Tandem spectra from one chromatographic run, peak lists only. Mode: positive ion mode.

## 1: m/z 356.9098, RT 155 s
52.9503;5 58.0657;5 58.9310;5 61.8879;5
90.9767;100 93.9972;5 121.9022;6 145.9856;6
188.0474;7 220.9347;74 288.9229;21 316.8272;6
328.8505;6

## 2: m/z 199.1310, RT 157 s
55.9350;15 62.9822;13 69.0702;4 70.9582;5
74.0968;7 88.9686;17 90.9475;7 91.9618;3
100.0761;4 106.9922;40 107.9505;14 113.9638;3
114.9718;3 115.9796;14 117.9350;6 125.0028;31
125.9616;8 128.9511;100 131.9747;23 135.9183;3
135.9458;31 146.9617;28 149.9851;9 153.9559;7
155.9751;4 158.0031;40 158.9617;31 159.9694;16
172.0758;14 176.0141;7 176.9725;11 177.9566;8
177.9803;6 199.1310;64

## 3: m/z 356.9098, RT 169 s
58.9687;4 58.9975;4 82.0350;4 88.9220;4
90.9767;100 99.0399;5 110.0637;5 220.9346;75
288.9229;31 290.3199;5 296.3645;5

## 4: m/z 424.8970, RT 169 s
61.9205;5 67.9306;6 78.8714;6 81.0195;6
90.9767;100 99.0439;6 128.1330;8 129.9719;6
199.2464;7 220.9348;57 288.9222;28 320.0870;7
393.4273;9

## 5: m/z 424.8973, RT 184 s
59.0141;5 80.9480;6 85.9744;6 90.9767;100
91.8910;7 134.1730;5 141.1498;5 201.1193;6
220.9349;56 282.3406;7 288.9220;30

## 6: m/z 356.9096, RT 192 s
80.9427;3 89.0599;5 90.9767;100 91.8912;3
110.0367;4 129.9936;4 133.0865;3 220.9349;69
270.8013;4 288.9224;31 335.3952;4

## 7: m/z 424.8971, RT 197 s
59.0566;4 90.9767;100 182.1456;5 193.8753;6
197.8765;5 220.9348;62 288.9222;29 350.8935;4
358.2119;5 369.2278;7

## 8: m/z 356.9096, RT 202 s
57.0488;3 65.0769;3 80.9480;4 90.9767;100
91.8909;5 188.8848;4 192.1141;4 220.9347;68
288.9221;28 312.9659;4

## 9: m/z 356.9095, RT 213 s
90.9767;100 186.1528;3 201.9023;4 220.9347;68
288.9224;21 306.8928;3 322.2231;3 329.1144;3

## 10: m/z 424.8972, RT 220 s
90.9767;100 115.0759;4 128.0111;4 220.9347;49
221.9389;4 288.9219;31 308.3202;5 325.3667;4

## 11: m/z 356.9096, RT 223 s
90.9767;100 91.8915;3 193.8817;4 220.9348;72
288.9219;23

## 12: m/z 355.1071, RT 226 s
80.9480;5 90.9767;100 147.0204;3 199.1411;3
220.9348;56 243.0870;7 244.0956;8 257.1033;5
259.1193;52 260.1224;9 260.9684;3 288.9222;21
305.0706;47 306.0741;8 308.8992;5

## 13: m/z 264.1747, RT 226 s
56.9760;5 70.9363;7 79.0236;5 80.9482;6
82.9452;11 91.0542;6 128.9538;100 142.1622;7
153.1117;6 195.0079;7 207.1367;9 217.0080;7
218.9844;12 236.0667;9 264.1758;7

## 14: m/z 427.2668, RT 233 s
53.9811;5 58.9684;6 63.8860;6 69.8984;6
90.9770;15 91.8922;7 92.9294;6 94.1283;6
108.0399;7 133.1033;6 168.8947;7 248.7706;7
255.7539;6 300.2809;7 427.2667;100

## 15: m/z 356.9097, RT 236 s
90.9767;100 220.9347;59 288.9220;23

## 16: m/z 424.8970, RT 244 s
60.0773;4 63.9187;3 64.9997;3 80.9480;4
90.9767;100 92.1148;3 101.0598;6 123.0421;5
127.8726;4 194.0849;3 220.9348;68 288.9221;40
302.3475;4 375.9800;4 377.9034;4 387.9458;3

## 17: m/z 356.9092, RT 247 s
90.9767;100 220.9347;62 288.9223;24

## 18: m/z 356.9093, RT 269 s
80.9481;4 90.9767;100 220.9347;58 288.9221;22
324.1231;7

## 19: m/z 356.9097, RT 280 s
80.9480;4 90.9767;100 112.0770;3 114.1093;3
142.9200;3 220.9346;62 221.9379;4 266.8940;3
288.9222;22

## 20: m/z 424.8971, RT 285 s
50.0539;3 80.9481;4 85.0488;4 90.9768;100
120.0044;5 143.0706;4 149.0961;4 220.9346;71
255.8606;5 288.9219;40 304.7307;7 315.2358;5
335.9227;4 412.0044;4

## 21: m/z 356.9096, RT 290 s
80.9480;6 90.9767;100 220.9348;64 288.9223;30

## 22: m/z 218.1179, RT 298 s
57.8984;2 57.9001;2 68.9597;1 82.9451;18
90.9768;5 98.9037;2 116.9247;2 143.0800;2
155.0697;2 161.2097;2 162.0914;4 176.9713;2
193.9055;2 218.1178;100

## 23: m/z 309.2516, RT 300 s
57.9980;2 90.9767;12 91.8906;2 106.9508;2
128.9233;2 130.8913;2 149.0239;2 170.8205;2
175.0351;2 175.8809;2 181.0840;2 181.0919;2
188.2143;2 196.2067;3 226.7948;2 230.9576;2
309.2516;100

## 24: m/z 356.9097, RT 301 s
90.9768;100 220.9348;58 288.9226;16

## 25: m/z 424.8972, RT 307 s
76.0651;4 80.9481;5 88.9013;3 89.0599;6
90.9767;100 133.0867;3 156.9990;3 195.1230;4
220.9348;61 245.7426;4 284.9189;3 288.9223;35

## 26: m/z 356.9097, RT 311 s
90.9767;100 99.8951;3 220.9348;63 221.9376;3
288.9220;26

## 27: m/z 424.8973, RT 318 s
90.9768;100 91.8915;4 165.1850;3 220.9350;44
263.9758;3 276.3238;3 288.9219;21 351.7274;3

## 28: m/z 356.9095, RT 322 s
88.0217;3 90.9767;100 116.0532;10 172.8652;3
220.9348;61 221.9383;5 288.9220;23

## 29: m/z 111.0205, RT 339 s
70.0655;4 72.9375;4 77.9990;24 87.0042;100
88.0043;56 89.0021;22 96.0094;7 97.0096;17
98.0074;8

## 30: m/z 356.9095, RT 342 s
90.9767;100 91.8910;4 193.8821;3 220.9346;54
288.9216;20

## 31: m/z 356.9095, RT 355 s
90.9767;100 113.1259;3 208.2249;3 220.9347;58
288.9224;26 307.2076;3 351.9407;3

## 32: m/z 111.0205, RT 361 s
58.0657;4 70.0655;3 72.9374;3 77.9990;31
78.9992;4 87.0042;100 88.0044;70 89.0021;30
90.9477;4 96.0095;6 97.0097;26 98.0075;7

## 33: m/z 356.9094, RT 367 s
50.0157;4 62.0475;4 67.0548;4 74.9468;4
80.9479;6 90.9767;100 220.9348;80 261.2794;4
270.2571;5 273.1801;5 288.9222;31

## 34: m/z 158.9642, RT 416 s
56.0499;5 86.0965;4 87.0554;4 90.9767;100
102.0914;3 112.1123;16

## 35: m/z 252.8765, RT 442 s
87.0442;10 90.9767;5 184.8894;100 184.9802;3
185.8894;14

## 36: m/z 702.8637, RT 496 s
67.9166;4 90.9767;39 144.0330;3 158.9642;52
226.9516;100 227.9556;4 241.0942;4 249.9438;3
313.9755;4 362.9271;16 648.8047;4 650.8563;4

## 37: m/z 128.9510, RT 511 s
77.9989;39 86.0065;7 87.0041;100 96.0093;3
111.9685;5 113.9638;63

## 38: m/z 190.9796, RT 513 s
82.0140;4 100.0245;9 105.9632;51 107.9601;11
110.0089;29 120.9492;4 121.9664;21 122.9648;4
123.9648;22 123.9727;4 128.0196;100 146.0301;11
146.0966;4 148.9773;5 149.9531;17 151.0356;6
151.9498;4 166.9816;4 166.9879;6 167.9634;5

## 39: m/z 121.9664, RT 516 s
56.9653;26 61.0077;5 62.9295;12 70.0129;48
79.0181;100 88.0233;27 100.0244;4 103.9557;4
121.9664;18

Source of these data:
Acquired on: Q Exactive
Preparation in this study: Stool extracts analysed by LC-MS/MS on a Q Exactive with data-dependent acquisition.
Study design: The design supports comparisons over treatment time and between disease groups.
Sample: run type: pooled QC
Data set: Untargeted Metabolomics Samples UCSD
Tags: untargeted metabolomics, LCMS
